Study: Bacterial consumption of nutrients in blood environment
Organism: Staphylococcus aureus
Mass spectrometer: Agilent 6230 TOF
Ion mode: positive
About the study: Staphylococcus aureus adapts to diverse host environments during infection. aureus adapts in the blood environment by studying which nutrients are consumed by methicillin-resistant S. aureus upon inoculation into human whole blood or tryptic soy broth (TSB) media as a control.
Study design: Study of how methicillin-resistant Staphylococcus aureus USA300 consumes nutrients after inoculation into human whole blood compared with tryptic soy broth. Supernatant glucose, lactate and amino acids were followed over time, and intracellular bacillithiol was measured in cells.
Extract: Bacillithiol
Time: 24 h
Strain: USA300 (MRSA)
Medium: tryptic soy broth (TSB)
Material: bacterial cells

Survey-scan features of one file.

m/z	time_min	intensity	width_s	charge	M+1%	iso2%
111.561	11.98	3.9e4	21	-	-	-
112.058	11.98	3.5e4	6	-	-	-
84.036	11.98	3.2e4	6	-	-	-
99.555	11.98	3.0e4	7	-	-	-
91.048	11.98	2.8e4	20	-	-	-
184.077	11.98	2.7e4	10	-	-	-
243.034	11.98	2.3e4	7	-	-	-
231.113	11.98	2.3e4	16	-	-	-
91.545	11.98	2.2e4	7	-	-	-
245.125	11.98	2.1e4	5	-	-	-
103.057	11.98	2.1e4	16	-	-	-
75.529	11.98	2.0e4	16	-	-	-
186.071	11.98	1.7e4	7	-	-	-
128.575	11.98	1.7e4	13	-	-	-
186.985	11.98	1.7e4	7	-	-	-
127.027	11.98	1.6e4	4	-	-	-
132.073	11.98	1.4e4	17	-	-	-
140.580	11.98	1.4e4	13	-	-	-
82.540	11.98	1.4e4	7	-	-	-
187.077	11.98	1.4e4	8	-	-	-
189.079	11.98	1.3e4	6	-	-	-
103.552	11.98	1.3e4	18	-	-	-
73.532	11.98	1.2e4	6	-	-	-
143.961	11.98	1.1e4	6	-	-	-
214.098	11.98	1.0e4	7	-	-	-
245.034	11.98	1.0e4	5	-	-	-
206.580	11.98	9.5e3	5	-	-	-
218.105	11.98	9.2e3	7	-	-	-
67.020	11.98	9.1e3	39	-	-	-
585.377	11.98	9.1e3	7	-	-	-
177.558	11.98	8.9e3	5	-	-	-
83.521	11.98	8.7e3	38	-	-	-
134.574	11.98	8.4e3	20	-	-	-
133.033	11.98	8.3e3	4	-	-	-
202.005	11.98	7.3e3	5	-	-	-
84.537	11.98	6.9e3	19	-	-	-
293.188	11.98	6.5e3	11	-	-	-
408.315	11.98	6.1e3	39	-	-	-
84.994	11.99	1.2e4	8	-	-	-
179.161	11.99	6.9e3	8	-	-	-
167.096	11.99	6.2e3	27	-	-	-
621.377	12.01	2.4e4	7	1	41	-
237.213	12.03	3.4e4	7	-	-	-
397.239	12.03	9.3e3	8	-	-	-
464.195	12.03	8.1e3	5	-	-	-
251.229	12.03	7.5e3	6	-	-	-
331.009	12.03	7.1e3	19	-	-	-
268.085	12.03	6.6e3	9	-	-	-
426.245	12.04	2.5e4	13	1	25	-
305.224	12.04	1.8e4	16	-	-	-
373.250	12.04	9.2e3	11	-	-	-
173.611	12.04	8.7e3	6	-	-	-
541.255	12.04	8.0e3	29	-	-	-
346.222	12.04	7.6e3	8	-	-	-
398.247	12.04	6.0e3	21	-	-	-
211.129	12.06	1.3e4	9	-	-	-
248.175	12.06	6.8e3	10	-	-	-
427.247	12.06	6.7e3	13	-	-	-
296.166	12.08	2.9e4	7	-	-	-
237.138	12.08	2.4e4	7	-	-	-
274.183	12.08	1.6e4	7	-	-	-
361.261	12.08	1.1e4	5	-	-	-
353.130	12.08	1.0e4	34	-	-	-
465.181	12.08	7.7e3	7	-	-	-
376.129	12.08	6.2e3	45	-	-	-
108.076	12.09	2.2e4	6	-	-	-
254.155	12.09	1.8e4	9	-	-	-
543.370	12.09	1.2e4	7	-	-	-
266.183	12.09	9.1e3	24	-	-	-
272.193	12.09	9.1e3	7	-	-	-
431.175	12.09	7.6e3	13	-	-	-
369.252	12.09	7.3e3	23	-	-	-
579.349	12.09	7.2e3	6	-	-	-
430.169	12.09	7.0e3	21	-	-	-
331.215	12.09	5.9e3	10	-	-	-
221.175	12.11	4.9e4	6	2	24	-
441.339	12.11	4.1e4	7	1	34	-
243.109	12.11	3.2e4	8	-	-	-
87.566	12.11	2.8e4	6	-	-	-
281.238	12.11	2.3e4	8	-	-	-
170.132	12.11	2.3e4	7	-	-	-
477.316	12.11	1.6e4	6	-	-	-
185.115	12.11	1.5e4	42	-	-	-
182.989	12.11	1.4e4	13	-	-	-
94.052	12.11	1.2e4	9	-	-	-
130.534	12.11	1.1e4	21	-	-	-
490.224	12.11	9.0e3	36	-	-	-
323.323	12.11	8.5e3	6	-	-	-
258.056	12.11	8.2e3	19	-	-	-
438.385	12.11	7.2e3	89	-	-	-
437.244	12.11	7.1e3	24	-	-	-
176.144	12.11	7.0e3	25	-	-	-
89.507	12.13	4.3e4	24	-	-	-
118.528	12.13	3.4e4	23	-	-	-
98.014	12.13	1.9e4	23	-	-	-
241.034	12.13	1.5e4	31	-	-	-
200.005	12.13	1.3e4	22	-	-	-
322.209	12.13	1.2e4	15	-	-	-
127.032	12.13	1.2e4	10	-	-	-
643.421	12.13	1.1e4	17	1	48	-
360.330	12.13	9.9e3	24	-	-	-
230.149	12.13	9.7e3	18	-	-	-
103.091	12.13	9.3e3	89	-	-	-
158.973	12.13	8.2e3	22	-	-	-
116.586	12.13	7.8e3	6	-	-	-
394.251	12.13	7.0e3	70	-	-	-
339.215	12.13	6.8e3	23	-	-	-
389.141	12.13	6.7e3	26	-	-	-
406.336	12.14	1.8e4	25	1	31	-
82.997	12.14	1.7e4	25	-	-	-
267.222	12.14	1.6e4	6	-	-	-
227.108	12.14	1.1e4	21	-	-	-
224.017	12.14	9.5e3	23	-	-	-
481.274	12.14	8.7e3	37	-	-	-
231.005	12.14	7.6e3	22	-	-	-
141.960	12.14	6.8e3	14	-	-	-
68.994	12.14	6.6e3	32	-	-	-
447.184	12.14	6.2e3	11	-	-	-
143.069	12.16	1.5e4	94	-	-	-
415.049	12.16	8.4e3	24	-	-	-
125.103	12.16	7.7e3	5	-	-	-
217.044	12.16	7.5e3	22	-	-	-
365.186	12.16	6.9e3	14	-	-	-
429.326	12.16	6.9e3	29	-	-	-
115.588	12.18	3.0e4	7	-	-	-
251.158	12.18	1.7e4	14	-	-	-
211.132	12.18	1.4e4	6	-	-	-
216.177	12.18	1.4e4	7	-	-	-
80.015	12.18	1.4e4	7	-	-	-
135.600	12.18	1.2e4	9	-	-	-
268.175	12.18	1.2e4	15	-	-	-
144.066	12.18	1.1e4	17	-	-	-
355.228	12.18	8.9e3	26	-	-	-
289.107	12.18	8.5e3	17	-	-	-
199.130	12.18	7.4e3	18	-	-	-
711.407	12.18	7.3e3	7	-	-	-
487.363	12.18	7.2e3	47	-	-	-
206.071	12.18	6.4e3	15	-	-	-
95.075	12.19	4.5e4	8	-	-	-
223.198	12.19	4.2e4	6	-	-	-
241.208	12.19	3.3e4	12	-	-	-
171.115	12.19	2.6e4	8	1	21	-
385.307	12.19	1.1e4	16	-	-	-
158.157	12.19	8.9e3	17	-	-	-
152.617	12.19	6.3e3	5	-	-	-
265.184	12.21	3.8e4	21	-	-	-
621.379	12.21	3.1e4	7	1	36	-
94.058	12.21	1.1e4	10	-	-	-
629.402	12.21	8.0e3	9	-	-	-
170.096	12.23	4.5e4	8	-	-	-
635.371	12.23	2.6e4	8	1	38	50
393.144	12.23	8.5e3	53	-	-	-
248.176	12.23	6.3e3	15	-	-	-
222.198	12.24	6.9e3	6	-	-	-
525.295	12.28	1.0e4	64	-	-	-
232.173	12.28	6.7e3	9	-	-	-
116.062	12.29	1.4e4	23	-	-	-
442.342	12.29	8.3e3	7	-	-	-
513.252	12.29	8.0e3	8	-	-	-
520.347	12.29	5.9e3	28	-	-	-
108.076	12.31	2.3e4	7	-	-	-
509.263	12.31	1.7e4	9	-	-	-
569.317	12.31	1.4e4	21	1	37	-
543.369	12.31	1.2e4	7	1	37	-
296.127	12.31	1.2e4	6	-	-	-
103.081	12.31	1.2e4	6	-	-	-
262.106	12.31	9.1e3	5	-	-	-
482.398	12.31	6.5e3	7	-	-	-
619.432	12.31	6.3e3	8	-	-	-
627.351	12.31	6.1e3	7	-	-	-
229.171	12.33	4.3e4	11	-	-	-
101.581	12.33	3.6e4	8	-	-	-
75.079	12.33	3.2e4	13	-	-	-
107.105	12.33	2.9e4	72	-	-	-
130.603	12.33	2.7e4	7	-	-	-
75.097	12.33	2.4e4	13	-	-	-
51.058	12.33	1.6e4	8	-	-	-
71.571	12.33	1.4e4	9	-	-	-
440.256	12.33	1.3e4	7	-	-	-
230.161	12.33	9.0e3	7	-	-	-
527.282	12.33	7.5e3	7	-	-	-
224.138	12.33	7.4e3	6	-	-	-
121.975	12.33	7.0e3	24	-	-	-
201.164	12.34	1.9e4	8	-	-	-
78.090	12.34	1.8e4	5	-	-	-
215.151	12.34	1.1e4	7	-	-	-
157.171	12.34	9.4e3	9	-	-	-
217.162	12.34	9.1e3	10	-	-	-
237.212	12.34	7.0e3	6	-	-	-
56.050	12.34	6.2e3	8	-	-	-
131.567	12.36	2.4e4	4	-	-	-
235.169	12.36	1.1e4	8	-	-	-
319.241	12.36	7.8e3	23	-	-	-
206.170	12.38	3.9e4	7	1	18	-
231.175	12.38	9.9e3	11	-	-	-
521.342	12.39	4.2e4	7	1	29	33
330.237	12.39	1.3e4	12	-	-	-
199.136	12.39	8.4e3	13	-	-	-
243.188	12.41	5.3e4	7	2	32	-
485.365	12.41	4.1e4	7	1	36	-
